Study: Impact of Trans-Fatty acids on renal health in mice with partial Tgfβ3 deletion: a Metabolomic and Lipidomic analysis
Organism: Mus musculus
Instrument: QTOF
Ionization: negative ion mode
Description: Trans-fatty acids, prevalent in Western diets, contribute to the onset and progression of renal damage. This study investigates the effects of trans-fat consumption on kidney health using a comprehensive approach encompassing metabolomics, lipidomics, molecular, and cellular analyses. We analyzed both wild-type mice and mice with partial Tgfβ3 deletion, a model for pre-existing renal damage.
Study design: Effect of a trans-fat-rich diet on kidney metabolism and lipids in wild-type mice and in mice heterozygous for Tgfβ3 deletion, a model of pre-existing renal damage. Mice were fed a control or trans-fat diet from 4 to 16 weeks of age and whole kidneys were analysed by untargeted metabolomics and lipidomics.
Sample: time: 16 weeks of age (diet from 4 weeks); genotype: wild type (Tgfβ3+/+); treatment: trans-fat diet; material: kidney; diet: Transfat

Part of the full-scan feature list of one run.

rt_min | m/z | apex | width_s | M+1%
28.48 | 322.890 | 1.1e3 | 44 | -
28.48 | 792.857 | 9.0e2 | 17 | -
28.49 | 318.980 | 1.5e3 | 663 | -
28.49 | 340.204 | 8.7e2 | 12 | -
28.51 | 146.960 | 2.2e3 | 7 | -
28.51 | 176.909 | 1.0e3 | 46 | -
28.53 | 217.952 | 9.6e2 | 131 | -
28.53 | 95.953 | 9.0e2 | 63 | -
28.53 | 163.978 | 8.7e2 | 6 | -
28.53 | 1049.934 | 8.7e2 | 69 | -
28.54 | 272.960 | 1.1e3 | 63 | -
28.54 | 427.859 | 8.9e2 | 8 | -
28.56 | 200.941 | 9.4e2 | 45 | -
28.58 | 178.977 | 1.2e3 | 11 | -
28.58 | 734.825 | 9.8e2 | 190 | -
28.58 | 89.025 | 8.5e2 | 9 | -
28.59 | 219.966 | 1.1e3 | 10 | -
28.59 | 213.915 | 1.0e3 | 182 | -
28.59 | 375.843 | 8.9e2 | 59 | -
28.59 | 172.990 | 8.8e2 | 19 | -
28.59 | 269.131 | 8.7e2 | 50 | -
28.61 | 806.970 | 1.2e3 | 78 | -
28.61 | 143.937 | 1.2e3 | 16 | -
28.61 | 507.874 | 8.3e2 | 17 | -
28.63 | 104.956 | 1.1e3 | 10 | -
28.64 | 306.917 | 1.5e3 | 307 | -
28.64 | 488.967 | 1.2e3 | 240 | -
28.66 | 293.987 | 1.0e3 | 19 | -
28.66 | 134.988 | 9.1e2 | 43 | -
28.66 | 989.933 | 8.6e2 | 50 | -
28.68 | 137.900 | 9.8e2 | 85 | -
28.68 | 654.976 | 8.9e2 | 40 | -
28.68 | 1006.944 | 8.8e2 | 38 | -
28.69 | 211.917 | 1.6e3 | 406 | -
28.69 | 227.967 | 9.8e2 | 39 | -
28.69 | 365.889 | 9.6e2 | 46 | -
28.69 | 94.981 | 8.4e2 | 6 | -
28.71 | 203.942 | 1.0e3 | 58 | -
28.71 | 322.893 | 9.3e2 | 21 | -
28.71 | 165.041 | 9.1e2 | 55 | -
28.73 | 163.978 | 9.3e2 | 25 | -
28.73 | 878.949 | 9.2e2 | 69 | -
28.74 | 136.863 | 1.7e3 | 147 | -
28.74 | 488.829 | 1.1e3 | 36 | -
28.74 | 131.969 | 9.7e2 | 99 | -
28.76 | 175.962 | 2.3e3 | 611 | -
28.76 | 430.929 | 1.0e3 | 45 | -
28.78 | 160.989 | 3.0e3 | 113 | -
28.78 | 160.977 | 2.5e3 | 18 | -
28.78 | 182.898 | 1.0e3 | 12 | -
28.78 | 238.934 | 9.5e2 | 73 | -
28.79 | 160.842 | 1.7e3 | 284 | -
28.79 | 188.947 | 1.1e3 | 70 | -
28.79 | 136.893 | 9.7e2 | 13 | -
28.79 | 368.977 | 8.8e2 | 15 | -
28.81 | 325.906 | 1.0e3 | 133 | -
28.83 | 178.977 | 1.3e3 | 21 | -
28.84 | 129.880 | 9.8e2 | 148 | -
28.84 | 340.203 | 9.7e2 | 48 | -
28.86 | 792.857 | 9.0e2 | 83 | -
28.88 | 228.964 | 1.1e3 | 162 | -
28.89 | 134.962 | 1.0e3 | 8 | -
28.89 | 1080.927 | 8.8e2 | 95 | -
28.91 | 143.936 | 9.9e2 | 16 | -
28.93 | 165.979 | 1.1e3 | 182 | -
28.93 | 206.942 | 8.8e2 | 48 | -
28.94 | 114.949 | 9.3e2 | 24 | -
28.96 | 163.926 | 9.5e2 | 105 | -
28.98 | 352.855 | 2.8e3 | 735 | -
28.98 | 889.939 | 1.3e3 | 377 | -
28.98 | 145.896 | 1.1e3 | 67 | -
28.98 | 172.868 | 1.1e3 | 15 | -
28.99 | 92.922 | 2.7e3 | 705 | -
29.01 | 170.871 | 9.8e2 | 38 | -
29.03 | 262.912 | 9.1e2 | 21 | -
29.04 | 94.920 | 1.5e3 | 67 | -
29.04 | 181.992 | 1.1e3 | 140 | -
29.04 | 207.920 | 8.7e2 | 7 | -
29.06 | 640.966 | 9.4e2 | 40 | -
29.06 | 222.950 | 9.3e2 | 42 | -
29.08 | 160.983 | 2.5e3 | 7 | -
29.08 | 213.015 | 1.1e3 | 22 | -
29.11 | 374.955 | 1.1e3 | 110 | -
29.11 | 272.960 | 9.2e2 | 51 | -
29.11 | 656.964 | 9.2e2 | 50 | -
29.11 | 139.006 | 8.9e2 | 13 | -
29.11 | 970.943 | 8.4e2 | 18 | -
29.13 | 250.145 | 1.1e3 | 69 | -
29.13 | 182.898 | 9.8e2 | 26 | -
29.13 | 372.975 | 9.0e2 | 9 | -
29.14 | 530.865 | 1.0e3 | 214 | -
29.14 | 152.898 | 9.8e2 | 24 | -
29.16 | 385.981 | 1.1e3 | 255 | -
29.18 | 411.880 | 9.4e2 | 98 | -
29.18 | 371.901 | 9.0e2 | 127 | -
29.19 | 324.887 | 1.1e3 | 27 | -
29.19 | 170.871 | 9.5e2 | 21 | -
29.21 | 154.992 | 1.4e3 | 8 | -
29.21 | 188.933 | 8.8e2 | 7 | -
29.23 | 248.901 | 8.6e2 | 9 | -
29.24 | 160.989 | 2.5e3 | 23 | -
29.24 | 178.952 | 1.4e3 | 144 | -
29.24 | 176.909 | 9.9e2 | 12 | -
29.28 | 424.911 | 9.0e2 | 121 | -
29.29 | 322.891 | 1.0e3 | 43 | -
29.29 | 134.988 | 9.2e2 | 31 | -
29.33 | 143.937 | 1.3e3 | 56 | -
29.33 | 94.922 | 9.9e2 | 28 | -
29.33 | 151.895 | 8.7e2 | 9 | -
29.34 | 123.005 | 9.9e2 | 58 | -
29.36 | 146.961 | 2.2e3 | 12 | -
29.36 | 154.992 | 1.0e3 | 20 | -
29.36 | 1115.988 | 9.9e2 | 239 | -
29.36 | 404.977 | 8.9e2 | 24 | -
29.39 | 643.850 | 8.5e2 | 16 | -
29.39 | 165.041 | 8.4e2 | 9 | -
29.41 | 126.881 | 2.8e3 | 515 | -
29.41 | 188.942 | 1.2e3 | 10 | -
29.43 | 119.946 | 9.2e2 | 14 | -
29.48 | 233.931 | 1.1e3 | 14 | -
29.48 | 134.960 | 9.9e2 | 12 | -
29.48 | 178.976 | 9.8e2 | 8 | -
29.48 | 152.902 | 9.0e2 | 15 | -
29.49 | 1046.943 | 8.5e2 | 93 | -
29.49 | 356.924 | 8.5e2 | 31 | -
29.51 | 810.956 | 8.4e2 | 81 | -
29.53 | 430.928 | 8.3e2 | 19 | -
29.56 | 204.941 | 1.9e3 | 39 | -
29.56 | 138.907 | 1.0e3 | 128 | -
29.58 | 191.948 | 2.9e3 | 694 | -
29.59 | 163.978 | 8.5e2 | 26 | -
29.61 | 354.980 | 1.0e3 | 10 | -
29.61 | 305.918 | 1.0e3 | 15 | -
29.61 | 123.005 | 9.8e2 | 16 | -
29.61 | 596.976 | 8.9e2 | 40 | -
29.63 | 187.942 | 1.3e3 | 466 | -
29.63 | 296.990 | 1.2e3 | 126 | -
29.63 | 1051.941 | 8.8e2 | 174 | -
29.63 | 176.909 | 8.6e2 | 17 | -
29.64 | 928.945 | 8.7e2 | 31 | -
29.66 | 131.969 | 1.1e3 | 70 | -
29.66 | 269.130 | 9.4e2 | 6 | -
29.68 | 118.980 | 1.4e3 | 214 | -
29.68 | 262.859 | 1.4e3 | 716 | -
29.69 | 160.977 | 2.5e3 | 92 | -
29.69 | 165.979 | 9.3e2 | 90 | -
29.71 | 227.968 | 9.7e2 | 52 | -
29.71 | 379.157 | 8.5e2 | 17 | -
29.71 | 521.991 | 8.5e2 | 22 | -
29.73 | 180.914 | 1.5e3 | 141 | -
29.73 | 304.983 | 1.1e3 | 87 | -
29.74 | 180.909 | 1.3e3 | 9 | -
29.74 | 225.897 | 9.5e2 | 38 | -
29.74 | 172.868 | 9.4e2 | 50 | -
29.76 | 131.996 | 9.6e2 | 22 | -
29.76 | 492.898 | 8.4e2 | 13 | -
29.76 | 820.952 | 8.3e2 | 23 | -
29.78 | 810.956 | 8.3e2 | 25 | -
29.79 | 293.987 | 1.1e3 | 65 | -
29.79 | 574.972 | 9.0e2 | 12 | -
29.79 | 270.978 | 8.5e2 | 21 | -
29.81 | 439.889 | 1.1e3 | 60 | -
29.81 | 365.889 | 1.0e3 | 56 | -
29.81 | 236.930 | 1.0e3 | 8 | -
29.84 | 172.990 | 1.3e3 | 76 | -
29.86 | 297.901 | 9.6e2 | 61 | -
29.86 | 152.901 | 9.0e2 | 11 | -
29.88 | 1024.944 | 1.2e3 | 98 | -
29.89 | 338.985 | 2.0e3 | 308 | -
29.89 | 188.945 | 1.0e3 | 16 | -
29.89 | 154.991 | 9.8e2 | 20 | -
29.91 | 424.909 | 1.0e3 | 11 | -
29.91 | 269.131 | 8.3e2 | 20 | -
29.93 | 116.986 | 1.8e3 | 286 | -
29.93 | 220.979 | 1.8e3 | 243 | -
29.93 | 202.940 | 1.5e3 | 171 | -
29.93 | 206.942 | 1.0e3 | 30 | -
29.93 | 163.926 | 9.8e2 | 9 | -
29.94 | 688.951 | 3.2e3 | 506 | -
29.94 | 384.983 | 2.3e3 | 155 | -
29.94 | 94.920 | 1.1e3 | 18 | -
29.94 | 57.962 | 1.1e3 | 14 | -
29.94 | 123.005 | 9.7e2 | 8 | -
29.98 | 131.951 | 2.1e3 | 690 | -
29.98 | 182.898 | 1.1e3 | 78 | -
29.98 | 371.901 | 9.8e2 | 70 | -
29.98 | 1049.934 | 8.9e2 | 123 | -
29.99 | 218.869 | 1.6e3 | 509 | -
29.99 | 204.956 | 1.2e3 | 19 | -
30.01 | 262.912 | 9.3e2 | 23 | -
30.01 | 270.978 | 9.3e2 | 12 | -
30.01 | 297.901 | 8.4e2 | 13 | -
30.04 | 449.970 | 8.4e2 | 20 | -
30.06 | 638.954 | 2.6e3 | 473 | -
30.06 | 325.906 | 9.0e2 | 37 | -
30.08 | 170.871 | 1.2e3 | 122 | -
30.08 | 163.978 | 9.7e2 | 34 | -
30.11 | 290.936 | 1.1e3 | 82 | -
30.13 | 728.809 | 9.7e2 | 125 | -
30.13 | 278.912 | 9.0e2 | 17 | -
